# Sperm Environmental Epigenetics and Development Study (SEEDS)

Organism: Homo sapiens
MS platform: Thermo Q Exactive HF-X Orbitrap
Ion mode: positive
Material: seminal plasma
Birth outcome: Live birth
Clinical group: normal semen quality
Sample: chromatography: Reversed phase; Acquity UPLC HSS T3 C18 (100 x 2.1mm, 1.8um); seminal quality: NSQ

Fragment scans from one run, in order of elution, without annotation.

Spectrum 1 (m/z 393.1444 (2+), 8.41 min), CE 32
strong (>30%): 116.0706
medium (5-30%): 59.7918 70.0652 120.0797 149.0237 302.7893 329.0784 347.0869 412.1203 430.1277
weak (<5%): 64.6062

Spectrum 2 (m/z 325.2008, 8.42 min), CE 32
strong (>30%): 70.0658 117.0687 159.1236 202.8729 218.8668 220.8823 271.1647 289.1711 296.9535 310.9360 314.9698

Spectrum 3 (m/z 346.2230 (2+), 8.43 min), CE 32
strong (>30%): 84.0810 346.2234
medium (5-30%): 90.0549 110.0717 129.1016 155.0936 269.6901 278.7024 310.7062 337.2182 428.2917 446.3008 584.3804
weak (<5%): 301.2167 323.2260 328.2122 337.7193 410.2743 429.2962 456.2881 556.3973 602.3882

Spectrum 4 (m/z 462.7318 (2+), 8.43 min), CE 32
strong (>30%): 84.0446 110.0718
medium (5-30%): 102.0551 106.0502 213.0884 221.1024 241.0824 301.2151 403.7134 412.7129 413.2180 417.7064 426.7167 427.2100 430.0907 435.7169 436.2172 444.7234 446.3036 462.7322 585.3226 648.3538

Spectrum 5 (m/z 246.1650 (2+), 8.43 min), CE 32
strong (>30%): 183.9124 199.9434 213.9595 217.9544
medium (5-30%): 85.0288 165.9026 167.9171 168.9235 183.8754 185.9282 201.9227 203.9388 228.1531 231.9703 237.1608
weak (<5%): 55.9347 70.0653 186.9356 207.1318 219.9350 228.6542

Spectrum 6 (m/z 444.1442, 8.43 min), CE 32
strong (>30%): 329.0807 412.1179 430.1292
medium (5-30%): 110.0723 154.0187 172.0284 190.0393 269.0609 285.0924 292.0886 297.0523 301.0877 303.0994 315.0684 319.0971 347.0911 416.1461 444.1441
weak (<5%): 167.0138 184.0294 274.0755 411.9922

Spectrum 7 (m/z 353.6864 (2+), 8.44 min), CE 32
strong (>30%): 84.0441 102.0545 110.0713 221.1024 249.0995 299.2007 317.2111
medium (5-30%): 60.0445 91.0544 129.1014 130.0496 176.0812 225.0975 267.1093 281.1886 300.2056 335.6746 336.1210 344.6796 345.1897 372.1534 560.3220

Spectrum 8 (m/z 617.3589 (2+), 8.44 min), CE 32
strong (>30%): 86.0965 110.0716 120.0810 129.1024 201.1232 617.3528
medium (5-30%): 101.0709 102.0547 136.0754 141.1019 183.1134 195.0851 229.1193 384.2124 462.2953 613.3038 620.7962 621.3076 685.3183 685.8152 694.8641 744.3911

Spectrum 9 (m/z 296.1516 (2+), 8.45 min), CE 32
strong (>30%): 296.1523 299.0614 569.3125
medium (5-30%): 177.8645 195.8768 201.8656 213.8864 281.0525 281.9142 283.0303 570.3217
weak (<5%): 76.4213 84.0447 100.9407 130.0509 219.8761 225.8866 265.0247 269.8728

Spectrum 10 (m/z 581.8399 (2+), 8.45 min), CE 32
strong (>30%): 201.1237 581.8412
medium (5-30%): 86.0966 110.0714 141.1009 229.1181 462.2961 463.2996 508.3029 524.3249 636.4022 934.5670
weak (<5%): 84.0808 87.0551 88.0387 156.1031 183.1115 467.7903 573.3321 820.5190 917.5446 935.5687

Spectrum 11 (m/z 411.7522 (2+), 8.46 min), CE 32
strong (>30%): 329.0804 347.0932 411.7542 430.1316
medium (5-30%): 74.0606 76.4386 84.0810 110.0715 120.0664 142.8262 172.0289 190.0372 285.0956 301.0872 302.7607 303.1021 315.0652 319.0970 428.2903 444.1520 446.2985 820.8633

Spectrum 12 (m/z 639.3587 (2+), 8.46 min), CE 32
strong (>30%): 101.0711 110.0715 120.0810 129.1023 199.1800 201.1243 207.1131 639.3564
medium (5-30%): 102.0554 130.0868 136.0754 176.1099 204.1361 227.1743 235.1081 245.0788 249.0942 363.1696 777.3828 777.7162 802.4653 846.8547

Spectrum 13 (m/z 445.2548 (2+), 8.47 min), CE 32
strong (>30%): 428.1365
medium (5-30%): 70.0650 84.0810 110.0715 129.1026 154.0506 330.0891 413.1221 431.1360 531.3223

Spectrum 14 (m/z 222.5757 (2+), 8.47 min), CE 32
strong (>30%): 225.0430
medium (5-30%): 84.0444 207.0325 227.0219

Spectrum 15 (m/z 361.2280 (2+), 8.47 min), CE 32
strong (>30%): 67.5353 76.1849 202.1286 222.9248 251.1829 279.1779

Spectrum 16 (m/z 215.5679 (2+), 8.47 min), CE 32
strong (>30%): 84.0444 84.0809 84.9594 99.0802 121.0285 168.9246 182.9030 182.9417 184.9141 185.9027 186.9341 187.0265 188.0251 200.9507 204.9385
medium (5-30%): 52.6734 52.7324 61.7328 75.2579 97.8386 219.0143

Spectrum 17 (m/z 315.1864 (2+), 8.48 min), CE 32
strong (>30%): 110.0715 156.0771 283.1786 297.1780 306.1813 306.6830
medium (5-30%): 72.0810 147.0725 159.1178 202.1086 247.1299 269.1818 275.1243 283.6797 291.2304 297.6748 301.0616 428.2942
weak (<5%): 83.0608 276.1272 293.1371 456.2897

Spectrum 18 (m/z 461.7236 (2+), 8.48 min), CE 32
strong (>30%): 84.0445 102.0552 110.0715 299.2013 317.2115 378.1403 570.2133
medium (5-30%): 106.0503 185.0960 201.1275 221.1034 281.1874 300.2053 318.2148 350.1459 416.2809 426.2819 437.1758 443.7114 465.1720 552.2070 571.2200

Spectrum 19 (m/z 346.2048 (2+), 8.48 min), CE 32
strong (>30%): 84.0443 110.0713 130.0508 209.1026 284.1306 301.2213 328.6950 428.2928 456.2848 527.3198 602.3507
medium (5-30%): 57.2379 69.0199 83.8836

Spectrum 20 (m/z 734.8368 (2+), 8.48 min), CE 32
strong (>30%): 110.0715 381.1701 734.8448
medium (5-30%): 195.0878 196.0955 210.0927 267.1153 269.1620 381.6704 423.7163 437.7124 438.2169 487.2500 487.7454 729.6232 729.8427 730.0919 730.3401 730.5956 761.3384 874.4316 973.4533

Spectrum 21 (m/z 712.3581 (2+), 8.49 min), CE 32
strong (>30%): 110.0721 129.1026 136.0763 185.1649
medium (5-30%): 101.0700 102.0553 120.0795 125.7731 130.0513 139.7792 147.0774 157.0990 213.1598 464.4789 575.2401 831.4300

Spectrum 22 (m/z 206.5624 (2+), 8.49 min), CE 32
strong (>30%): 127.9562 145.9668 159.9460 177.9566 191.9719
medium (5-30%): 83.9296 84.9597 102.9488 116.0526 119.9508 128.9566 141.9350 144.9586 146.9681 146.9960 163.9771 165.0072 173.9615 178.9580 192.9706
weak (<5%): 101.9398 160.9465

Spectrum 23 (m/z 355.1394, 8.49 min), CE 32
strong (>30%): 232.7485 247.9714 302.7891

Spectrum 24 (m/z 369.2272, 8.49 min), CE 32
strong (>30%): 73.9792 84.0441 84.0807 95.0853 110.0720 113.8981 147.1165 161.1342 271.8466 297.1849 315.1947 333.2100

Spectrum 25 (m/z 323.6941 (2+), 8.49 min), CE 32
strong (>30%): 72.0809 110.0715 213.0982 317.2118 426.2755
medium (5-30%): 55.0547 70.0654 166.0615 208.8845 220.1087 237.1352 299.2008 300.6911 301.1953 305.1742 312.1676 314.6896 315.1905 323.6917 427.2797 529.3026 530.3058

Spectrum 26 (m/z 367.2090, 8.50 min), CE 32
strong (>30%): 335.1157
medium (5-30%): 277.0771 302.8135 317.1100 331.1913 349.1992

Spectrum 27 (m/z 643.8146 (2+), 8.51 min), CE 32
strong (>30%): 110.0714 120.0810 129.1024 133.0616 136.0756 199.1806 201.1233 227.1760
medium (5-30%): 101.0711 156.0771 185.1639 249.1008 266.1243 386.1873 422.1797 486.7031 543.2451 638.8047 639.5514 746.3600 782.7028 783.0202

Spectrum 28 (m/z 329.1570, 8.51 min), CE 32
strong (>30%): 98.9844 329.1619
medium (5-30%): 72.8981 107.0480 123.0418 137.0592 163.0072 181.0842 183.0637 197.0788 255.1207

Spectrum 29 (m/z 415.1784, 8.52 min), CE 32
strong (>30%): 110.0727 137.1535 280.8022 297.1836 315.1988 358.9615 415.1826

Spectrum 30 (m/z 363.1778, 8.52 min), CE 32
strong (>30%): 363.1758
medium (5-30%): 345.1638
weak (<5%): 302.7780 360.2093
